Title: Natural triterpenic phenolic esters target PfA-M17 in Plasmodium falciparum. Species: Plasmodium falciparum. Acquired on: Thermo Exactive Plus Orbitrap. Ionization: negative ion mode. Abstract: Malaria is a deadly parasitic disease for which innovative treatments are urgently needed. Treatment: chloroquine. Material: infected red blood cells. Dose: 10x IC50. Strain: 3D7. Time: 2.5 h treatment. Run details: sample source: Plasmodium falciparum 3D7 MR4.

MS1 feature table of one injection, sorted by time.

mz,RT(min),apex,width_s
636.493,20.66,5.0e5,7
569.451,20.66,4.6e5,3
420.358,20.66,4.1e5,6
357.238,20.67,2.7e6,5
379.259,20.67,1.7e6,6
415.352,20.67,1.1e6,8
655.487,20.67,1.1e6,4
449.337,20.67,4.9e5,28
439.279,20.68,1.3e6,6
406.235,20.68,8.9e5,6
353.199,20.68,8.3e5,5
428.347,20.68,5.0e5,11
360.274,20.68,4.9e5,7
283.229,20.69,4.4e5,5
269.222,20.70,1.1e6,5
654.503,20.70,7.8e5,8
626.508,20.70,4.3e5,4
424.305,20.70,4.0e5,15
568.467,20.70,1.1e6,5
459.297,20.70,1.0e6,16
466.363,20.70,8.7e5,6
430.363,20.71,1.4e6,7
481.362,20.71,7.9e5,13
310.237,20.71,5.2e5,9
691.571,20.71,4.6e5,3
707.566,20.71,4.0e5,4
415.271,20.71,3.9e5,7
635.508,20.71,3.9e5,5
449.300,20.72,3.8e6,4
567.483,20.72,3.0e6,3
389.262,20.72,1.3e6,4
344.258,20.72,1.3e6,4
625.524,20.72,1.2e6,4
319.214,20.72,1.1e6,4
739.596,20.72,9.3e5,4
293.186,20.72,9.2e5,4
485.276,20.72,8.4e5,4
637.524,20.72,6.9e5,4
388.265,20.72,6.7e5,4
621.529,20.72,6.2e5,4
